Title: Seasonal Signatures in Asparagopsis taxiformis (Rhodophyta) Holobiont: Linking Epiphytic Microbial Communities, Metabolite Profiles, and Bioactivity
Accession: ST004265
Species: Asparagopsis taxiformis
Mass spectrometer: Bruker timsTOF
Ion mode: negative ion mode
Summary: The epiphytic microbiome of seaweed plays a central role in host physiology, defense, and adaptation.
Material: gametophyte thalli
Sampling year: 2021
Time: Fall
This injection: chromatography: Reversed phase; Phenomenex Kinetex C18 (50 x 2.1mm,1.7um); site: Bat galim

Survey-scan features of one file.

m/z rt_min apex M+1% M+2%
705.2118 7.02 4.8e3 32 -
274.1811 7.02 2.6e3 - -
639.2408 7.05 9.6e3 30 -
503.2391 7.05 4.1e3 - -
383.2808 7.05 4.1e3 - -
555.2840 7.07 8.2e5 28 8
277.1484 7.07 1.1e5 30 -
577.2662 7.07 5.1e4 26 9
481.2568 7.07 4.4e4 25 -
599.2480 7.07 2.2e4 27 -
705.2921 7.07 1.4e4 34 45
199.1702 7.07 1.4e4 - -
278.1484 7.07 1.2e4 - -
637.2873 7.07 6.4e3 34 -
659.2687 7.07 4.2e3 - -
613.2424 7.07 2.7e3 - -
353.2000 7.10 4.9e3 - -
725.3413 7.10 4.7e3 - -
719.3082 7.10 3.4e3 - -
271.2280 7.12 5.7e3 - -
297.2436 7.15 1.1e4 18 -
483.2725 7.17 5.9e4 26 5
325.1844 7.17 5.4e4 21 6
505.2551 7.17 7.7e3 - -
639.4114 7.17 3.8e3 - -
471.1412 7.17 2.6e3 - -
741.3740 7.19 4.0e3 - -
581.3007 7.19 3.3e3 - -
293.1785 7.21 1.3e4 17 -
605.3546 7.21 3.8e3 - -
531.3174 7.23 6.7e3 - -
284.1566 7.25 8.9e3 27 -
509.2886 7.28 3.5e3 - -
487.3429 7.30 1.9e4 32 -
228.9320 7.30 8.5e3 - -
294.9041 7.30 5.6e3 - -
400.8680 7.30 3.1e3 - -
188.9394 7.32 1.5e4 - -
206.9500 7.32 6.0e3 - -
460.3066 7.32 2.9e3 - -
312.9145 7.32 2.8e3 - -
299.2593 7.34 3.2e3 - -
699.3801 7.38 5.4e3 - -
369.3008 7.38 3.6e3 - -
339.1999 7.40 5.1e4 21 5
485.1565 7.40 2.7e3 - -
683.3320 7.42 4.4e3 - -
379.1922 7.42 3.9e3 - -
225.1858 7.44 7.7e3 - -
653.3010 7.46 4.6e3 - -
699.3654 7.48 1.8e4 37 -
609.4004 7.48 8.3e3 35 -
602.3466 7.48 4.5e3 37 -
337.2055 7.50 5.6e3 - -
653.3755 7.52 5.6e4 34 8
713.3969 7.52 3.4e4 37 10
675.3570 7.52 1.7e4 35 -
697.3388 7.52 6.7e3 41 -
689.3515 7.52 3.6e3 - -
737.3323 7.52 3.3e3 - -
735.3768 7.52 2.9e3 - -
213.1860 7.54 7.0e3 - -
583.3159 7.56 1.2e4 38 -
719.3685 7.56 3.0e3 - -
452.2784 7.60 6.5e3 - -
473.2826 7.63 2.1e4 36 -
381.2314 7.63 3.8e3 - -
313.2387 7.67 4.6e3 - -
297.2439 7.69 6.4e3 - -
459.3116 7.70 1.0e4 28 -
554.3461 7.72 4.3e3 - -
623.4166 7.76 5.2e4 38 10
645.3977 7.76 8.7e3 37 -
179.0561 7.76 6.0e3 - -
367.2854 7.76 4.2e3 - -
299.2018 7.78 2.1e4 23 -
547.3375 7.78 2.8e3 - -
299.2596 7.84 3.6e3 - -
580.3616 7.85 4.4e3 35 -
463.3424 7.87 5.0e3 - -
233.1545 7.87 4.6e3 - -
239.2018 7.91 1.0e4 - -
639.4117 7.91 2.6e3 - -
477.3586 7.93 1.2e4 33 -
255.2331 7.99 5.3e4 17 -
425.3270 7.99 4.2e3 - -
301.2175 8.01 3.2e3 - -
227.2018 8.03 1.6e5 16 -
491.3226 8.12 1.4e4 27 -
551.3440 8.12 8.5e3 26 -
250.1446 8.12 5.1e3 - -
513.3048 8.12 4.3e3 - -
527.2990 8.12 3.4e3 - -
277.2176 8.12 2.7e3 - -
537.3281 8.12 2.7e3 - -
339.2905 8.21 1.4e4 22 -
666.0595 8.22 6.1e3 43 -
480.3092 8.26 2.9e3 - -
883.5557 8.26 2.6e3 - -
205.1598 8.28 1.8e5 15 -
253.2173 8.36 1.7e5 16 -
411.3474 8.38 5.9e3 - -
433.3320 8.38 4.4e3 - -
281.2488 8.44 1.0e4 22 -
303.2332 8.46 4.1e3 - -
361.2330 8.46 2.6e3 - -
734.5052 8.46 2.5e3 - -
241.2174 8.51 1.7e5 16 2
353.3061 8.55 2.6e4 22 -
425.3637 8.55 3.2e3 - -
343.2674 8.55 2.8e3 - -
279.2331 8.57 4.1e4 18 -
429.2467 8.63 4.5e3 - -
301.2174 8.65 1.1e4 22 -
409.3317 8.67 5.5e3 27 -
484.3047 8.69 9.7e3 28 -
467.2313 8.73 4.3e3 - -
305.1974 8.77 4.2e4 25 10
352.3216 8.77 2.4e4 24 -
412.3428 8.77 1.2e4 - -
669.4575 8.77 6.2e3 - -
334.3115 8.77 4.8e3 - -
655.4424 8.77 2.6e3 - -
351.2901 8.79 1.4e4 26 -
267.2328 8.82 3.2e4 18 -
534.3024 8.82 6.9e3 - -
350.3059 8.86 4.2e3 - -
467.3736 8.86 4.1e3 36 -
447.3474 8.90 6.7e3 - -
690.2827 8.96 2.8e4 27 6
284.2595 8.96 1.2e4 20 -
785.4495 8.96 5.5e3 46 -
255.2329 8.99 2.0e6 17 2
585.5277 8.99 2.6e4 48 13
323.2205 8.99 7.1e3 - -
295.2254 8.99 5.4e3 - -
337.2355 8.99 4.0e3 - -
561.4372 8.99 3.6e3 - -
663.5040 8.99 3.5e3 - -
729.6235 8.99 3.3e3 60 -
313.1917 8.99 3.2e3 - -
373.2022 8.99 2.7e3 - -
667.4093 9.01 4.9e3 - -
355.3216 9.05 4.6e3 - -
658.2766 9.08 7.0e3 33 -
672.2922 9.10 5.2e3 30 -
410.2661 9.10 2.9e3 - -
651.4468 9.12 1.3e4 39 -
637.4313 9.12 6.5e3 41 -
381.3369 9.15 2.2e4 28 -
303.2328 9.15 2.0e4 19 -
445.2391 9.15 2.0e4 30 11
676.2720 9.15 1.1e4 32 -
329.2880 9.18 7.5e4 - -
563.3979 9.18 3.1e3 - -
469.2864 9.18 3.1e3 - -
281.2484 9.21 4.4e5 19 -
516.2875 9.21 9.7e3 - -
611.5428 9.21 8.2e3 41 -
737.4504 9.23 8.0e4 44 -
295.2641 9.23 1.7e4 21 -
461.3634 9.23 1.1e4 34 -
680.3168 9.23 9.1e3 - -
572.4530 9.23 3.8e3 - -
700.3232 9.26 5.6e4 32 6
695.3108 9.26 1.8e4 - -
640.3019 9.26 5.8e3 - -
330.2907 9.29 1.9e4 - -
763.4655 9.29 1.6e4 - -
476.2754 9.29 5.0e3 - -
686.3075 9.32 1.1e5 32 5
443.2416 9.32 4.8e4 28 -
666.3015 9.32 5.6e3 32 -
496.2812 9.32 4.1e3 34 -
678.2762 9.32 3.2e3 49 -
517.2904 9.32 2.8e3 - -
415.3062 9.35 5.5e3 - -
845.3896 9.35 4.1e3 - -
843.3912 9.35 3.4e3 - -
407.2651 9.37 9.3e4 29 11
789.4799 9.37 4.2e3 - -
577.4131 9.37 3.9e3 33 -
467.2861 9.40 2.5e4 - -
453.3941 9.40 7.4e3 - -
997.4198 9.42 1.0e4 52 20
839.4968 9.45 1.7e5 48 15
269.2484 9.47 1.5e5 18 2
468.2883 9.47 8.2e3 - -
599.5438 9.47 3.8e3 - -
453.2704 9.50 2.8e4 32 12
451.3787 9.50 4.8e3 - -
591.4297 9.55 1.2e4 38 -
282.2800 9.55 3.8e3 - -
242.1762 9.58 1.8e4 - -
297.2798 9.58 8.7e3 21 -
765.4821 9.61 1.2e6 43 14
658.2771 9.61 3.7e4 26 -
672.2927 9.61 1.2e4 32 -
467.4104 9.61 2.7e3 - -
791.4974 9.67 3.9e4 48 16
841.5129 9.67 2.7e4 50 18
157.1235 9.67 1.2e4 - -
720.2940 9.67 5.4e3 37 -
328.2857 9.67 3.0e3 - -
295.2644 9.73 1.3e5 20 -
625.5599 9.73 3.1e3 - -
779.4979 9.79 1.8e4 - -
369.3011 9.82 3.9e3 - -
339.3271 9.88 2.9e4 23 -
923.5939 9.88 2.8e3 - -
700.3241 9.91 1.4e5 32 5
658.2771 9.91 5.5e4 28 5
516.2883 9.91 2.5e4 32 -
672.2929 9.91 2.4e4 26 -
676.2790 9.91 1.8e4 30 35
476.2758 9.91 1.0e4 31 -
556.3011 9.91 7.1e3 31 -
488.2573 9.91 5.5e3 - -
612.2720 9.91 4.3e3 - -
345.0157 9.91 3.6e3 - -
536.2945 9.91 3.6e3 - -
305.0031 9.91 3.2e3 - -
283.2644 9.94 1.1e6 19 2
686.3083 9.94 4.2e5 31 5
312.2911 9.94 3.3e4 - -
613.5596 9.94 2.5e4 41 -
640.3033 9.94 2.0e4 30 -
391.0214 9.94 1.1e4 - -
496.2819 9.94 1.1e4 26 -
405.0366 9.94 6.6e3 - -
332.2968 9.94 6.4e3 - -
680.3173 9.94 6.1e3 41 -
666.3021 9.94 5.6e3 40 -
693.4713 9.94 5.5e3 39 -
757.6564 9.94 3.7e3 - -
999.6247 9.97 2.7e3 62 -
985.6102 9.97 2.7e3 62 -
793.5137 10.00 2.6e5 47 16
423.3844 10.03 2.2e4 28 -
819.5286 10.03 7.1e3 - -
769.5025 10.03 4.3e3 - -
741.5157 10.06 5.5e3 62 -
309.2803 10.09 1.1e4 - -
441.2628 10.09 5.2e3 - -
840.4780 10.09 4.9e3 48 -
719.4867 10.09 3.9e3 - -
479.3743 10.09 3.1e3 - -
381.3740 10.12 8.6e3 24 -
405.2860 10.12 6.6e3 33 -
935.5947 10.15 8.8e3 53 22
949.6101 10.15 8.4e3 50 18
925.5649 10.15 4.3e3 52 52
889.5888 10.15 3.2e3 50 -
864.5219 10.18 2.8e3 - -
451.2931 10.21 1.1e4 30 -
767.5316 10.21 2.6e3 - -
720.2947 10.24 1.0e4 31 -
734.3089 10.24 3.3e3 - -
328.2858 10.27 5.7e3 - -
850.5055 10.27 4.4e3 - -
437.4003 10.27 3.9e3 - -
804.5004 10.27 3.1e3 53 -
365.2651 10.30 4.3e3 - -
311.2959 10.33 2.1e4 - -
561.4518 10.33 7.6e3 42 -
325.3115 10.36 1.1e4 23 -
331.2869 10.36 5.6e3 - -
493.4267 10.36 3.7e3 - -
456.8717 10.36 3.1e3 72 -
389.3092 10.39 1.4e5 29 6
375.2936 10.39 9.6e4 27 -
459.3269 10.39 1.5e4 38 -
367.3580 10.39 1.2e4 31 -
851.4926 10.39 4.0e3 54 108
899.4926 10.39 3.7e3 - -
889.4637 10.39 2.9e3 - -
897.4939 10.39 2.7e3 - -
821.5449 10.42 1.4e4 53 -
216.8329 10.42 4.5e3 - -
329.2884 10.45 1.0e5 27 -
516.2878 10.45 8.5e3 - -
607.4217 10.45 8.2e3 - -
495.4416 10.45 6.5e3 - -
621.4365 10.45 6.0e3 - -
182.9887 10.45 4.3e3 - -
332.2957 10.45 3.4e3 - -
405.0365 10.45 2.8e3 - -
686.3083 10.48 1.7e5 31 5
700.3239 10.48 5.9e4 32 7
297.2802 10.48 2.1e4 - -
676.2786 10.48 1.5e4 28 33
377.2953 10.48 5.5e3 - -
476.2756 10.48 4.7e3 - -
391.0209 10.48 4.7e3 - -
496.2819 10.48 3.5e3 - -
796.5271 10.48 2.7e3 - -
214.8350 10.48 2.5e3 - -
871.5555 10.52 5.7e3 49 -
885.5720 10.52 4.2e3 - -
809.5409 10.52 3.5e3 53 -
861.5270 10.52 2.7e3 - -
927.4694 10.57 4.7e3 - -
668.3183 10.61 2.3e4 31 7
745.5106 10.61 1.1e4 42 -
759.5261 10.61 9.4e3 45 -
682.3337 10.61 8.8e3 33 -
961.6092 10.61 7.1e3 58 -
818.3083 10.61 5.6e3 41 -
975.6258 10.61 5.6e3 66 -
951.5820 10.61 3.3e3 - -
735.4830 10.64 3.7e3 49 -
734.3094 10.64 3.6e3 - -
218.8310 10.64 3.1e3 - -
720.2951 10.67 7.4e3 33 -
417.3405 10.67 5.3e3 - -
832.3235 10.67 4.9e3 40 -
570.5111 10.67 3.7e3 42 -
365.2850 10.67 3.2e3 - -
843.6191 10.67 2.6e3 - -
112.9857 10.70 2.8e4 - -
339.3271 10.70 8.5e3 - -
459.3270 10.70 7.9e3 - -
328.2856 10.70 4.0e3 - -
829.6033 10.70 3.8e3 49 -
141.0170 10.70 2.7e3 - -
520.3932 10.73 1.1e5 35 8
326.2705 10.73 4.2e4 22 -
736.2893 10.73 1.1e4 30 -
282.2804 10.73 8.1e3 - -
344.2810 10.73 8.0e3 30 -
726.2600 10.73 5.3e3 - -
732.2941 10.73 4.0e3 - -
409.3118 10.73 3.5e3 - -
126.9050 10.76 1.5e5 - -
423.4209 10.76 8.2e3 35 -
161.1005 10.76 5.6e3 - -
403.3250 10.76 3.7e3 - -
509.4583 10.76 3.4e3 - -
769.5470 10.80 5.2e4 50 -
162.9826 10.80 1.3e4 - -
534.3025 10.80 4.4e3 - -
485.2714 10.80 3.6e3 - -
443.1415 10.80 2.7e3 - -
771.5272 10.83 1.2e4 44 -
663.4878 10.83 8.9e3 52 -
785.5421 10.83 8.3e3 55 -
721.5016 10.83 6.4e3 37 -
761.4971 10.83 5.0e3 45 35
817.5671 10.83 3.2e3 58 -
747.5187 10.86 9.0e3 41 -
547.4220 10.86 6.8e3 40 18
336.3274 10.89 1.4e5 23 -
621.4374 10.89 1.4e5 39 9
635.4526 10.89 8.8e4 40 -
611.4085 10.89 3.5e4 41 37
773.5342 10.89 1.5e4 42 -
396.3484 10.89 1.3e4 - -
575.4316 10.89 1.0e4 - -
172.9580 10.89 6.3e3 - -
232.9249 10.89 5.1e3 - -
737.4423 10.89 3.2e3 - -
735.4399 10.89 2.8e3 - -
727.4104 10.89 2.7e3 - -
654.3025 10.92 4.9e4 29 -
641.5731 10.92 3.6e4 55 21
484.3057 10.92 3.2e4 27 -
611.3295 10.92 9.1e3 42 -
831.6749 10.92 9.1e3 68 35
253.0934 10.92 6.5e3 - -
729.6259 10.92 4.9e3 62 -
801.5724 10.92 4.4e3 57 -
737.4706 10.92 3.3e3 63 -
815.5883 10.92 3.3e3 59 -
845.6348 10.92 3.0e3 66 -
312.2911 10.95 3.4e5 22 3
694.2705 10.95 3.1e5 29 34
473.3853 10.95 2.2e5 37 11
509.3620 10.95 2.0e5 37 43
677.5498 10.95 1.2e5 51 48
701.5940 10.95 9.4e4 53 21
423.0276 10.95 5.5e4 11 -
653.4590 10.95 3.7e4 50 53
785.6693 10.95 2.7e4 64 29
551.3629 10.95 2.1e4 48 -
593.3740 10.95 2.0e4 46 23
598.2754 10.95 1.9e4 31 -
443.2424 10.95 1.7e4 29 48
705.5808 10.95 9.6e3 41 40
821.6465 10.95 9.5e3 70 61
578.2691 10.95 8.2e3 32 -
597.3680 10.95 8.2e3 39 21
569.3291 10.95 7.6e3 40 55
638.2879 10.95 7.4e3 28 -
979.4647 10.95 5.9e3 49 -
320.9985 10.95 4.4e3 - -
719.5505 10.95 4.3e3 49 -
537.3935 10.95 4.1e3 36 38
419.1515 10.95 4.1e3 - -
221.0672 10.95 4.0e3 - -
993.4802 10.95 4.0e3 63 -
